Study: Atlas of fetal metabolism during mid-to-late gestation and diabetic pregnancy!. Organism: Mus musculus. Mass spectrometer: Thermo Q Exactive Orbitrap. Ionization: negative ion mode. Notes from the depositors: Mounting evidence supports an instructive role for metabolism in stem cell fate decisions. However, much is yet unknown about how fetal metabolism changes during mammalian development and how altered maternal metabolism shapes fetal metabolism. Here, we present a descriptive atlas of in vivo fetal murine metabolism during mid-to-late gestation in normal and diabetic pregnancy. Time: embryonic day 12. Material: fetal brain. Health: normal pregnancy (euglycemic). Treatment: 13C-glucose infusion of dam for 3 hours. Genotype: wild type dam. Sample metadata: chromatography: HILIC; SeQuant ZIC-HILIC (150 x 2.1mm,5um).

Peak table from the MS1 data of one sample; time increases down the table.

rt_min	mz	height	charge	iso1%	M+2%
18.87	618.6445	5.1e4	-	-	-
18.87	130.9731	4.7e4	-	-	-
18.87	642.6886	4.6e4	-	-	-
18.87	160.9527	3.9e4	-	-	-
18.87	224.8813	3.9e4	-	-	-
18.87	536.6984	3.5e4	-	-	-
18.87	180.9500	3.3e4	-	-	-
18.87	158.9095	3.3e4	-	-	-
18.87	114.9782	3.2e4	-	-	-
18.87	138.9893	3.1e4	-	-	-
18.87	240.8938	3.0e4	-	-	-
18.87	620.6429	2.6e4	-	-	-
18.87	664.6695	2.6e4	-	-	-
18.87	378.7664	2.5e4	-	-	-
18.87	756.5547	2.5e4	-	-	-
18.87	720.5982	2.5e4	-	-	-
18.87	604.7336	2.4e4	-	-	-
18.87	720.6619	2.4e4	-	-	-
18.87	340.8271	2.2e4	-	-	-
18.87	567.6928	2.2e4	-	-	-
18.87	682.6428	2.1e4	-	-	-
18.87	166.0484	2.0e4	-	-	-
18.87	197.9191	1.9e4	-	-	-
18.87	482.7960	1.5e4	-	-	-
18.93	177.9292	2.1e5	-	-	-
18.93	480.7336	2.0e5	-	-	-
18.93	115.9735	1.9e5	-	-	-
18.93	141.9715	1.7e5	-	-	-
18.93	376.7683	1.7e5	-	-	-
18.93	256.8678	1.5e5	-	-	-
18.93	520.7514	1.4e5	-	-	-
18.93	240.8553	1.3e5	-	-	-
18.93	134.9680	1.2e5	-	-	-
18.93	422.7946	1.1e5	-	-	-
18.93	430.7362	1.1e5	-	-	-
18.93	558.7073	9.8e4	1	21	46
18.93	460.7504	9.6e4	-	-	-
18.93	400.8125	9.5e4	-	-	-
18.93	232.9031	8.9e4	-	-	-
18.93	498.7057	8.3e4	-	-	-
18.93	98.9467	7.6e4	-	-	-
18.93	574.6810	7.2e4	-	-	-
18.93	538.7234	7.1e4	-	-	-
18.93	301.8257	7.1e4	-	-	-
18.93	376.8069	6.6e4	-	-	-
18.93	236.9006	6.1e4	-	-	-
18.93	340.8103	5.8e4	-	-	-
18.93	159.9632	5.7e4	-	-	-
18.93	522.7498	5.1e4	-	-	-
18.93	138.9580	4.8e4	-	-	-
18.93	236.8687	4.7e4	-	-	-
18.93	598.6615	4.7e4	-	-	-
18.93	696.6185	4.7e4	1	59	61
18.93	634.6180	4.6e4	-	-	-
18.93	196.9238	4.5e4	-	-	-
18.93	118.9996	4.4e4	-	-	-
18.93	612.6365	4.1e4	-	-	-
18.93	163.9346	4.1e4	-	-	-
18.93	238.8828	4.0e4	-	-	-
18.93	220.9218	3.9e4	-	-	-
18.93	432.7341	3.7e4	-	-	-
18.93	179.9085	3.4e4	-	-	-
18.93	219.8801	3.2e4	-	-	-
18.93	222.0186	3.1e4	-	-	-
18.93	280.8476	3.0e4	-	-	-
18.93	614.6349	2.8e4	-	-	-
18.93	240.8613	2.8e4	-	-	-
18.93	758.6181	2.4e4	-	-	-
18.93	509.7290	2.3e4	-	-	-
18.93	736.6361	2.2e4	-	-	-
18.93	362.7929	2.1e4	-	-	-
18.93	158.9352	2.0e4	-	-	-
18.93	137.0335	2.0e4	-	-	-
18.93	836.5270	1.9e4	-	-	-
18.93	262.8822	1.7e4	-	-	-
18.93	193.1058	1.7e4	-	-	-
18.99	474.7260	1.8e5	-	-	-
18.99	116.9531	1.8e5	-	-	-
18.99	536.7254	1.5e5	-	-	-
18.99	242.8930	1.5e5	-	-	-
18.99	382.8409	1.2e5	-	-	-
18.99	360.8591	1.0e5	-	-	-
18.99	512.6810	1.0e5	-	-	-
18.99	596.6632	9.2e4	-	-	-
18.99	72.9612	9.1e4	-	-	-
18.99	416.7605	8.5e4	-	-	-
18.99	116.9414	8.4e4	-	-	-
18.99	116.9610	8.4e4	-	-	-
18.99	174.9219	7.6e4	-	-	-
18.99	636.6816	7.4e4	-	-	-
18.99	116.9631	7.3e4	-	-	-
18.99	72.9751	7.1e4	-	-	-
18.99	658.6628	7.0e4	1	35	58
18.99	198.8733	6.8e4	-	-	-
18.99	476.7241	6.8e4	-	-	-
18.99	159.0042	6.6e4	-	-	-
18.99	514.6792	5.7e4	-	-	-
18.99	198.9104	5.5e4	-	-	-
18.99	392.7811	5.1e4	-	-	-
18.99	116.9226	4.9e4	-	-	-
18.99	154.9353	4.8e4	-	-	-
18.99	498.7699	4.6e4	-	-	-
18.99	202.8993	4.3e4	-	-	-
18.99	97.9630	4.3e4	-	-	-
18.99	582.6875	4.2e4	-	-	-
18.99	116.9749	3.7e4	-	-	-
18.99	440.7664	3.5e4	-	-	-
18.99	780.6002	3.4e4	-	-	-
18.99	176.9366	3.4e4	-	-	-
18.99	638.6796	3.4e4	-	-	-
18.99	182.9083	3.1e4	-	-	-
18.99	622.7053	2.7e4	-	-	-
18.99	406.8204	2.6e4	-	-	-
18.99	150.9449	2.6e4	-	-	-
18.99	95.9737	2.6e4	-	-	-
18.99	818.5552	2.5e4	-	-	-
18.99	190.8897	2.2e4	-	-	-
18.99	550.7201	2.1e4	-	-	-
18.99	160.9333	2.0e4	-	-	-
18.99	237.1321	2.0e4	-	-	-
18.99	517.7156	2.0e4	-	-	-
18.99	677.6396	1.8e4	-	-	-
19.04	116.9537	2.0e5	-	-	-
19.04	116.9726	1.8e5	-	-	-
19.04	156.9374	9.7e4	-	-	-
19.04	116.9669	7.1e4	-	-	-
19.04	160.9412	6.7e4	-	-	-
19.04	116.9507	5.8e4	-	-	-
19.04	116.9483	5.8e4	-	-	-
19.04	100.9627	5.5e4	-	-	-
19.04	150.9572	5.3e4	-	-	-
19.04	154.9068	4.5e4	-	-	-
19.04	576.6792	3.8e4	-	-	-
19.04	179.9274	3.6e4	-	-	-
19.04	578.6827	3.2e4	-	-	-
19.04	296.8213	3.0e4	-	-	-
19.04	210.8797	2.9e4	-	-	-
19.04	141.9526	2.9e4	-	-	-
19.04	598.7254	2.8e4	-	-	-
19.04	74.9721	2.6e4	-	-	-
19.04	586.6709	2.4e4	-	-	-
19.04	676.6343	2.3e4	-	-	-
19.04	566.6938	2.2e4	-	-	-
19.04	650.5923	2.2e4	-	-	-
19.04	120.9598	2.1e4	-	-	-
19.04	118.9416	2.1e4	-	-	-
19.04	139.9556	2.0e4	-	-	-
19.04	524.7036	2.0e4	-	-	-
19.04	620.6736	1.9e4	-	-	-
19.04	528.7061	1.7e4	-	-	-
19.10	172.9150	9.1e4	-	-	-
19.10	182.9904	7.3e4	-	-	-
19.10	266.0086	5.9e4	-	-	-
19.10	202.9158	5.1e4	-	-	-
19.10	674.6363	4.6e4	-	-	-
19.10	734.5739	2.7e4	-	-	-
19.10	184.9866	2.7e4	-	-	-
19.10	712.5921	2.6e4	-	-	-
19.16	194.9471	7.9e4	-	-	-
19.16	872.4835	2.1e4	-	-	-
19.16	116.9262	2.0e4	-	-	-
19.16	834.5291	1.9e4	-	-	-
19.21	736.5718	2.0e4	-	-	-
19.21	840.5360	1.3e4	-	-	-
19.21	157.9381	1.3e4	-	-	-
19.27	72.9620	3.9e4	-	-	-
19.27	609.6832	1.3e4	-	-	-
19.33	184.9504	2.0e4	-	-	-
19.45	540.7226	1.2e4	-	-	-
19.45	253.2153	9.6e3	-	-	-
19.50	716.6276	1.1e4	-	-	-
19.56	116.9745	2.2e4	-	-	-
19.56	182.9754	1.6e4	-	-	-
19.56	534.7056	1.1e4	-	-	-
19.56	248.0779	9.5e3	-	-	-
19.62	151.0379	1.1e4	-	-	-
19.68	182.9539	5.7e4	-	-	-
19.68	396.7930	2.2e4	-	-	-
19.68	370.8022	1.8e4	-	-	-
19.68	125.9577	1.7e4	-	-	-
19.68	272.8357	1.6e4	-	-	-
19.68	117.9527	1.4e4	-	-	-
19.68	514.7059	1.1e4	-	-	-
19.73	314.8485	4.1e4	-	-	-
19.73	518.7310	1.5e4	-	-	-
19.73	269.0526	1.2e4	-	-	-
19.73	270.8467	1.1e4	-	-	-
19.73	120.0434	9.8e3	-	-	-
19.79	376.7961	2.4e4	-	-	-
19.79	470.7578	1.6e4	-	-	-
19.79	354.8280	1.0e4	-	-	-
19.79	161.9426	1.0e4	-	-	-
19.85	254.8608	4.0e4	-	-	-
19.85	294.8493	2.9e4	-	-	-
19.85	380.8197	2.2e4	-	-	-
19.85	442.7657	1.6e4	-	-	-
19.85	365.9640	1.5e4	-	-	-
19.85	256.8939	1.4e4	-	-	-
19.85	392.7715	1.4e4	-	-	-
19.85	403.9194	1.4e4	-	-	-
